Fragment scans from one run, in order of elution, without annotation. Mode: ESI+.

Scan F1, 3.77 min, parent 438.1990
421.240(32)|420.249(100)|420.198(28)|408.232(40)|393.987(56)|377.123(33)|374.205(30)|363.065(27)|340.249(34)|314.133(31)|296.110(29)|286.119(30)|282.156(61)|280.061(32)|277.051(28)|269.127(26)|261.121(31)|261.042(25)|259.180(25)|228.046(26)|224.176(30)|223.076(27)|217.096(43)|210.120(35)|207.064(55)|186.097(41)|184.133(96)|166.091(27)|157.114(34)|156.073(27)|156.039(30)|155.044(34)|153.101(27)|153.048(26)|145.102(36)|126.057(51)

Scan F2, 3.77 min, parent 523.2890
506.171(6)|506.114(7)|493.301(7)|470.118(5)|465.237(17)|464.264(13)|464.239(100)|461.122(5)|446.116(6)|440.014(8)|433.656(5)|425.264(5)|414.874(12)|406.245(5)|392.204(6)|392.159(5)|379.269(6)|340.253(6)|340.243(12)|327.175(5)|311.058(9)|308.076(6)|285.242(8)|269.051(5)|266.051(6)|256.107(5)|239.043(6)|228.125(12)|227.048(12)|184.132(6)|184.070(16)|175.077(5)|163.120(8)|153.034(8)|104.114(6)|104.107(25)

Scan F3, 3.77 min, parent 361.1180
344.163(35)|343.185(35)|326.237(27)|325.218(25)|316.166(28)|315.154(25)|303.152(100)|303.138(40)|302.162(23)|297.175(32)|282.108(33)|280.112(26)|278.143(28)|274.075(58)|269.057(29)|262.110(38)|255.116(42)|241.139(44)|220.064(27)|210.152(24)|202.129(29)|199.087(22)|191.073(26)|187.064(23)|184.136(28)|178.123(43)|177.023(23)|176.050(27)|173.101(29)|170.057(27)|135.081(96)|126.083(26)|122.081(22)|112.064(46)|100.050(49)|86.101(36)

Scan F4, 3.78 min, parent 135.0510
133.028(6)|121.087(4)|118.155(6)|118.064(4)|117.054(5)|108.053(10)|107.051(100)|106.073(4)|105.067(4)|96.054(4)|95.057(6)|95.052(5)|92.055(4)|91.059(5)|91.051(16)|91.018(7)|80.059(9)|80.051(4)|79.056(8)|79.050(8)|78.043(4)|78.033(5)|77.042(22)|77.039(56)

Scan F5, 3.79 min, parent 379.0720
336.309(6)|335.115(7)|299.072(7)|283.119(10)|281.060(8)|280.143(7)|277.082(9)|277.017(7)|265.105(6)|250.092(7)|247.074(6)|240.075(22)|238.133(15)|237.046(7)|234.156(8)|232.077(7)|227.202(12)|223.159(8)|222.108(13)|211.125(7)|207.094(10)|201.128(9)|195.018(6)|187.093(10)|179.075(6)|179.038(10)|174.125(7)|159.102(20)|159.092(100)|157.142(7)|148.052(14)|133.080(7)|129.104(8)|110.070(8)|108.046(7)|84.048(7)

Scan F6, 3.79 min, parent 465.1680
421.190(32)|419.233(72)|408.201(43)|408.173(29)|407.198(44)|407.168(41)|385.250(34)|351.310(33)|349.182(53)|338.204(60)|338.138(39)|338.123(43)|338.099(28)|303.125(34)|298.154(100)|298.016(28)|275.071(28)|248.152(31)|240.112(34)|236.077(28)|225.038(41)|224.158(30)|222.091(30)|216.088(33)|192.071(41)|191.066(34)|185.098(32)|177.837(31)|173.065(34)|157.130(39)|149.032(35)|141.039(29)|135.085(43)|129.113(40)|104.114(28)|70.067(31)

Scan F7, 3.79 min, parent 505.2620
489.131(36)|487.200(56)|470.234(60)|454.208(30)|447.159(41)|447.135(67)|446.275(100)|443.152(36)|438.242(31)|437.224(31)|365.230(23)|351.077(34)|344.080(41)|342.138(26)|342.031(29)|337.106(34)|335.150(28)|328.956(49)|310.667(45)|309.096(28)|291.218(26)|289.094(35)|286.117(36)|261.063(45)|238.118(32)|216.126(31)|215.003(36)|212.150(62)|207.075(23)|189.115(28)|185.160(23)|138.062(30)|137.056(28)|130.054(32)|115.079(32)|99.051(34)

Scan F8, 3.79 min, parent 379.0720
362.233(6)|362.158(6)|335.185(7)|335.112(15)|333.110(7)|333.086(8)|329.141(5)|316.131(21)|302.149(6)|297.036(6)|277.099(6)|271.048(5)|253.129(5)|252.827(8)|246.118(5)|237.139(8)|235.099(5)|228.174(8)|219.025(7)|212.101(5)|208.972(5)|207.985(6)|191.114(8)|191.066(7)|183.004(5)|176.069(7)|174.060(13)|170.080(6)|164.073(7)|161.060(12)|159.101(23)|159.091(100)|152.057(15)|107.055(10)|84.050(9)|81.038(5)

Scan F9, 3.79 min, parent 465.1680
450.104(25)|448.250(27)|448.230(29)|447.321(23)|427.228(26)|418.182(26)|412.208(50)|408.188(25)|407.195(100)|406.284(41)|392.063(26)|388.135(36)|369.226(24)|366.241(56)|348.191(34)|316.109(27)|307.145(34)|294.202(23)|293.148(31)|291.087(27)|269.044(30)|263.163(23)|260.158(33)|256.092(27)|233.066(30)|219.157(26)|197.114(22)|191.078(65)|177.064(46)|175.145(22)|175.055(38)|166.117(37)|158.121(30)|135.078(31)|123.063(68)|120.083(30)

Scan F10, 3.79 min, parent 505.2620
488.300(34)|470.178(29)|447.177(37)|446.259(100)|437.234(91)|414.091(38)|408.183(63)|403.265(34)|403.130(30)|386.151(52)|380.099(53)|371.084(23)|343.939(23)|322.104(65)|321.960(23)|311.118(29)|304.082(28)|303.178(34)|292.173(24)|292.035(29)|283.075(33)|264.128(24)|250.130(38)|244.153(25)|240.097(39)|217.062(23)|214.054(30)|200.098(28)|191.084(35)|191.073(37)|190.074(28)|187.082(23)|180.011(25)|152.059(28)|137.063(36)|135.080(31)

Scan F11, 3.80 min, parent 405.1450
389.175(26)|388.221(44)|387.147(25)|362.147(38)|346.191(34)|346.120(33)|343.170(97)|324.160(98)|324.139(26)|314.184(44)|313.196(31)|308.125(28)|306.130(100)|305.171(37)|305.160(85)|305.146(38)|277.172(36)|275.114(38)|264.128(28)|261.804(42)|255.068(30)|240.085(43)|231.092(90)|221.988(28)|217.112(58)|209.080(26)|208.036(28)|197.168(32)|173.058(70)|162.090(29)|155.049(63)|151.119(46)|149.102(30)|149.019(36)|147.051(27)|95.052(29)

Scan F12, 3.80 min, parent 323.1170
298.117(9)|289.105(9)|288.195(12)|287.197(10)|278.195(11)|276.174(12)|275.113(9)|267.067(10)|259.093(17)|259.042(14)|241.115(10)|236.158(13)|230.093(12)|206.119(14)|206.086(9)|191.070(16)|189.089(16)|173.082(100)|173.074(38)|172.046(13)|165.097(12)|163.077(9)|161.068(10)|159.125(10)|157.105(11)|155.047(10)|151.102(21)|150.090(10)|140.102(8)|138.126(9)|127.074(10)|118.068(9)|110.022(13)|105.043(10)|103.056(10)|98.062(13)

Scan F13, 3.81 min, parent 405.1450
388.166(25)|387.224(24)|365.300(27)|343.183(39)|343.169(21)|325.215(41)|324.147(100)|323.132(27)|321.838(30)|306.134(57)|305.165(48)|305.150(70)|294.187(20)|292.178(44)|285.054(25)|278.141(27)|275.117(22)|262.147(36)|243.087(21)|233.163(33)|219.149(25)|218.761(21)|211.039(21)|207.064(28)|205.088(20)|173.066(20)|173.056(31)|156.058(28)|149.085(24)|142.120(25)|135.083(22)|121.068(24)|118.081(30)|109.103(25)|100.039(30)|66.903(23)

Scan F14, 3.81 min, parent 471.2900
471.289(16)|454.286(16)|409.211(24)|378.150(10)|376.222(14)|354.175(16)|341.239(19)|339.205(13)|337.216(11)|328.224(12)|327.226(16)|323.198(14)|314.154(11)|309.237(13)|309.223(26)|261.124(11)|244.199(14)|243.149(10)|242.156(9)|228.160(13)|227.177(16)|214.147(10)|213.130(10)|210.150(100)|191.068(12)|184.073(18)|172.069(16)|141.082(12)|138.093(12)|135.081(11)|115.054(10)|114.052(14)|111.048(21)|104.105(20)|100.076(25)|89.063(15)

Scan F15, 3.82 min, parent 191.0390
174.094(6)|163.077(30)|151.055(6)|149.059(6)|148.051(56)|147.045(35)|135.094(5)|134.031(8)|133.074(7)|133.063(19)|133.029(88)|132.058(100)|131.059(6)|131.049(13)|130.075(7)|130.043(7)|120.059(18)|119.049(80)|118.052(7)|118.042(22)|117.035(22)|115.057(6)|105.083(9)|105.040(8)|105.033(33)|104.035(7)|103.061(10)|103.052(28)|102.047(36)|92.070(7)|92.058(6)|91.055(66)|89.038(11)|79.056(11)|77.040(19)|68.982(5)

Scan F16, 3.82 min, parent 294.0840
277.133(5)|277.089(4)|276.177(5)|276.105(7)|276.096(5)|252.083(4)|251.117(5)|250.154(4)|250.124(45)|249.169(11)|249.116(100)|248.158(11)|248.106(20)|237.108(4)|235.092(5)|233.066(8)|230.033(4)|208.951(9)|204.105(5)|195.119(6)|194.043(4)|193.038(4)|191.120(6)|178.086(5)|177.105(4)|168.057(4)|166.857(4)|166.092(8)|152.115(5)|150.105(7)|150.060(6)|143.095(4)|118.954(4)|109.075(5)|109.019(6)|82.064(4)

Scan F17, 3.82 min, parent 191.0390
163.077(39)|151.056(4)|150.093(6)|149.083(6)|148.052(77)|147.045(40)|133.061(14)|133.028(93)|132.057(80)|131.052(5)|131.043(6)|120.056(35)|119.050(98)|118.043(27)|117.035(11)|115.052(4)|110.058(5)|108.081(4)|107.058(5)|107.049(4)|105.070(11)|105.034(48)|104.063(5)|103.058(13)|103.053(21)|102.054(7)|102.045(12)|92.065(4)|92.057(9)|91.054(100)|90.050(5)|90.045(5)|89.038(6)|79.059(13)|79.053(10)|77.039(16)

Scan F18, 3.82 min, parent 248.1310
243.731(3)|203.158(4)|178.068(3)|167.084(5)|166.088(4)|166.080(3)|161.061(4)|153.026(4)|149.081(7)|149.063(12)|148.077(100)|134.055(7)|133.053(39)|130.071(6)|121.065(5)|120.092(3)|112.112(5)|107.074(5)|103.056(4)|98.982(5)|94.067(7)

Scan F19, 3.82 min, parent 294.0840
277.184(12)|277.166(8)|276.100(10)|250.122(43)|249.117(100)|248.116(11)|248.106(16)|246.062(6)|238.074(7)|234.198(11)|222.067(8)|212.056(6)|199.034(7)|198.137(6)|183.078(6)|175.076(7)|170.005(14)|167.113(9)|167.073(7)|164.045(5)|162.055(15)|151.046(6)|143.090(8)|139.088(10)|134.060(7)|130.091(6)|122.057(6)|120.083(8)|114.097(10)|112.117(9)|111.056(8)|110.031(6)|109.028(7)|106.052(6)|91.053(6)|71.054(7)

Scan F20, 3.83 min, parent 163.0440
149.118(6)|148.121(7)|148.054(5)|147.046(6)|147.039(8)|135.080(5)|134.090(14)|133.033(21)|132.056(9)|121.085(5)|121.030(5)|120.058(9)|119.047(70)|118.048(9)|118.042(18)|118.036(9)|117.033(14)|109.059(5)|107.080(14)|107.074(22)|105.040(10)|105.035(24)|105.001(5)|103.048(5)|102.050(9)|101.034(4)|95.051(7)|92.070(9)|91.056(100)|90.046(10)|90.003(9)|89.039(21)|88.031(9)|82.020(5)|79.056(5)|77.038(13)

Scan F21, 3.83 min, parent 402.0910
366.228(4)|366.205(4)|356.116(3)|227.016(4)|194.081(7)|178.059(10)|177.055(100)|166.126(4)|161.096(3)|157.056(3)|155.052(4)|149.060(8)|147.070(3)|146.040(3)|145.029(35)|135.043(5)|119.054(6)|119.047(6)|117.032(6)|103.059(3)|92.061(3)|91.060(22)|91.053(34)

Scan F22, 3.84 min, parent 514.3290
497.080(9)|496.261(14)|469.181(13)|469.128(9)|437.238(10)|436.263(16)|436.247(11)|436.234(11)|409.194(21)|408.188(54)|378.968(8)|368.271(9)|362.139(23)|347.128(9)|334.229(9)|313.083(9)|268.151(11)|246.027(11)|241.124(16)|232.986(10)|231.083(11)|229.152(14)|202.014(18)|191.070(16)|184.109(10)|174.111(11)|172.068(19)|148.050(16)|130.057(11)|113.036(12)|112.110(12)|100.112(100)|97.070(8)|83.082(14)|70.078(9)|69.068(11)

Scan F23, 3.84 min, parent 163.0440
148.107(7)|148.065(17)|148.050(14)|147.044(23)|147.015(6)|135.093(8)|134.030(9)|133.078(6)|132.064(53)|132.053(10)|130.077(12)|121.092(16)|120.080(7)|119.087(9)|119.053(52)|119.047(25)|118.064(8)|117.063(7)|117.034(49)|107.077(12)|107.069(20)|107.053(7)|107.048(22)|106.066(12)|105.041(8)|105.032(19)|103.053(22)|102.045(13)|93.033(7)|91.061(39)|91.054(100)|90.053(25)|89.045(36)|89.035(11)|77.043(37)|50.017(11)

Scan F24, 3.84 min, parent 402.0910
366.215(4)|322.154(4)|309.063(3)|296.063(3)|286.074(3)|257.131(3)|246.051(3)|238.146(4)|229.067(11)|194.082(9)|178.068(4)|178.055(9)|177.055(100)|175.063(3)|173.058(4)|155.042(3)|146.038(5)|145.046(3)|145.034(22)|145.027(22)|139.038(4)|135.052(4)|135.045(7)|119.051(4)|119.043(6)|117.037(9)|92.063(6)|91.054(32)

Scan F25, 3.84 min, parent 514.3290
514.331(13)|497.250(9)|497.168(8)|496.306(10)|496.267(23)|478.182(9)|471.155(8)|468.179(10)|455.189(9)|436.236(18)|434.069(9)|433.187(15)|416.233(7)|409.192(12)|408.187(8)|384.217(8)|383.119(20)|383.094(8)|382.228(9)|338.194(8)|323.098(18)|321.148(11)|297.170(7)|274.114(12)|272.097(8)|246.132(18)|231.097(9)|229.152(12)|211.138(9)|200.075(9)|184.079(15)|180.114(8)|167.041(9)|112.114(11)|100.112(100)|100.075(8)

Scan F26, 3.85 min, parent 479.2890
467.652(41)|466.200(39)|462.295(41)|462.249(36)|462.220(45)|461.417(37)|444.234(42)|436.215(52)|415.221(64)|398.146(37)|393.197(37)|388.209(52)|383.018(42)|345.073(62)|307.193(59)|305.153(83)|297.021(35)|283.073(71)|276.133(49)|259.162(52)|259.115(89)|259.033(39)|247.029(100)|243.138(65)|243.097(51)|236.112(39)|233.161(46)|210.068(43)|205.078(51)|191.082(39)|176.072(35)|166.087(43)|156.070(41)|130.055(46)|110.054(46)|106.076(46)

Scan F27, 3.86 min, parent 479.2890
462.223(33)|433.198(27)|431.112(26)|430.875(31)|408.168(45)|400.231(30)|398.218(39)|381.252(33)|381.134(36)|380.120(32)|376.214(36)|376.140(42)|366.240(26)|355.105(43)|353.054(45)|352.141(32)|321.153(41)|308.161(27)|289.174(31)|285.048(31)|269.092(50)|247.040(37)|247.030(100)|237.089(31)|229.106(36)|216.147(36)|194.103(83)|191.072(36)|167.076(41)|165.043(45)|136.041(53)|127.040(32)|120.083(29)|120.077(58)|119.052(42)|104.111(80)

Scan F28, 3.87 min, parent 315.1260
262.167(5)|257.150(4)|254.206(5)|237.077(5)|234.106(4)|212.125(7)|211.143(5)|209.136(8)|206.132(4)|203.138(5)|198.041(7)|184.156(4)|183.148(15)|167.129(38)|166.123(100)|165.140(5)|164.030(5)|153.043(6)|152.033(18)|151.056(4)|151.040(5)|147.062(4)|145.110(6)|137.062(4)|135.084(4)|131.093(5)|130.050(72)|128.062(5)|125.048(5)|118.093(4)|114.090(4)|100.115(23)|100.109(7)|93.070(4)|84.046(68)|82.037(4)

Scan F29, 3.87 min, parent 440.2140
423.210(77)|422.267(56)|405.209(42)|381.099(43)|374.112(33)|363.199(31)|338.205(39)|337.103(47)|332.140(50)|331.387(70)|325.155(31)|307.130(31)|300.991(42)|295.078(34)|294.989(40)|291.065(41)|289.108(36)|278.074(38)|278.063(97)|260.202(32)|235.159(47)|215.052(44)|203.080(63)|196.106(37)|195.095(31)|168.138(50)|140.108(30)|133.105(33)|112.120(92)|112.113(100)|104.111(33)|87.045(40)|84.085(40)|83.087(34)|81.068(32)|72.086(37)

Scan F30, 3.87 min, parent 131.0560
129.072(19)|128.062(19)|128.056(5)|117.063(10)|116.062(31)|115.063(6)|115.055(20)|103.058(4)|103.051(7)|91.055(100)|89.047(9)|79.058(7)|77.040(12)|65.039(9)

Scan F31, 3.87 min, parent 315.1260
277.208(4)|272.146(5)|267.080(3)|251.140(4)|244.105(3)|233.098(6)|212.132(3)|209.133(4)|209.123(5)|198.044(6)|198.034(3)|183.148(17)|171.090(8)|167.128(7)|166.123(100)|165.141(5)|160.105(3)|152.037(11)|134.079(4)|130.050(60)|114.093(5)|100.117(13)|100.109(8)|85.047(6)|84.049(20)|84.042(18)

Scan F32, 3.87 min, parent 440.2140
423.204(31)|423.169(48)|410.213(41)|409.241(28)|408.101(42)|407.206(27)|396.209(41)|393.130(27)|379.242(32)|378.063(44)|358.154(64)|352.137(38)|339.176(25)|338.194(71)|335.184(25)|334.183(31)|316.176(69)|306.147(40)|298.130(70)|294.141(33)|277.203(100)|272.207(32)|272.118(32)|263.027(35)|252.093(26)|224.099(25)|195.079(34)|173.098(25)|171.047(29)|168.083(31)|163.118(31)|140.110(33)|121.069(44)|113.108(26)|112.112(38)|95.090(27)

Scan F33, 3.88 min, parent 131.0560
129.066(3)|128.068(7)|117.062(6)|117.054(3)|116.061(19)|115.061(8)|115.054(28)|115.047(6)|103.056(12)|91.055(100)|59.999(7)

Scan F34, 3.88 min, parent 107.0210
81.029(6)|79.054(17)|78.038(11)|77.045(16)|77.038(100)|65.042(6)|65.037(4)|51.022(7)

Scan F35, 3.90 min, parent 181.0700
179.080(3)|178.092(3)|167.086(5)|166.080(52)|165.077(39)|165.070(100)|152.057(4)|141.074(24)|141.065(6)|140.062(5)|127.047(3)|121.063(3)|115.054(9)|110.089(5)|108.051(3)|107.055(5)|105.068(7)|102.044(3)|93.072(6)|91.054(3)

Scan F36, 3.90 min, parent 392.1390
375.228(13)|374.159(11)|358.189(16)|348.977(11)|308.183(11)|297.971(11)|292.129(9)|288.151(9)|274.078(9)|262.122(9)|259.133(9)|247.096(9)|246.137(11)|228.101(16)|227.052(11)|222.994(10)|213.132(11)|213.119(10)|209.146(16)|208.135(11)|207.078(9)|175.106(9)|166.123(10)|155.062(11)|149.024(67)|144.069(25)|144.060(9)|128.046(15)|127.061(12)|127.042(19)|126.055(100)|109.029(12)|108.049(12)|98.067(15)|98.055(15)|96.053(11)

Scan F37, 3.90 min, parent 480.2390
463.210(48)|462.234(77)|445.133(64)|421.156(58)|398.179(100)|392.049(62)|389.211(52)|381.144(42)|377.205(64)|366.254(52)|344.102(61)|286.082(62)|285.044(43)|283.034(43)|278.066(42)|275.179(42)|269.144(54)|252.106(100)|243.055(48)|238.163(43)|237.169(48)|233.076(62)|230.085(41)|209.097(51)|205.106(43)|202.051(42)|193.106(64)|172.066(57)|167.132(52)|166.064(64)|154.065(70)|151.095(48)|147.082(95)|146.059(64)|118.087(70)|86.105(54)

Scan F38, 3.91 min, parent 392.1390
374.272(9)|374.160(14)|351.128(10)|294.188(11)|292.041(12)|289.166(10)|288.133(10)|281.112(23)|277.112(9)|265.156(10)|246.123(9)|245.087(9)|242.099(9)|239.079(14)|231.062(12)|230.127(9)|215.124(9)|213.056(11)|204.075(14)|203.108(10)|202.099(13)|173.073(20)|168.062(11)|150.034(14)|149.024(83)|143.081(10)|139.051(14)|127.030(11)|126.060(100)|112.115(10)|110.098(13)|109.055(11)|108.043(16)|98.063(15)|85.026(10)|55.024(14)

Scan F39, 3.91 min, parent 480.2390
480.233(100)|464.115(18)|437.175(15)|436.128(14)|420.255(21)|401.203(14)|393.201(17)|387.204(14)|379.105(14)|378.199(14)|371.192(15)|367.248(15)|366.246(18)|364.062(16)|363.203(27)|356.210(14)|347.180(13)|341.087(18)|335.133(21)|331.146(16)|323.059(14)|319.180(14)|296.181(12)|275.143(15)|268.083(28)|254.155(14)|198.120(16)|187.106(14)|173.067(13)|172.077(36)|171.076(29)|170.125(14)|160.047(19)|149.028(17)|121.036(14)|98.100(12)

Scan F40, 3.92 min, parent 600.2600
583.275(10)|582.271(38)|563.043(13)|558.211(10)|534.212(11)|493.067(10)|491.571(11)|485.657(12)|483.327(9)|445.182(9)|439.070(10)|429.148(11)|425.128(11)|420.221(38)|375.086(9)|372.680(11)|358.259(80)|341.250(20)|340.253(100)|336.082(10)|331.073(9)|297.935(11)|297.039(10)|273.094(10)|266.220(14)|266.208(12)|258.168(18)|215.144(15)|184.144(10)|184.133(26)|182.135(11)|174.035(11)|166.127(12)|142.131(14)|129.075(14)|107.019(12)

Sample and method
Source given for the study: cover crops
Preparation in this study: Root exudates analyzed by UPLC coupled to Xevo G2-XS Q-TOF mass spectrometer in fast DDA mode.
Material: root exudate
Study: CoverCrop RootExudates LCMS/MS DDA
Tags: cover crops
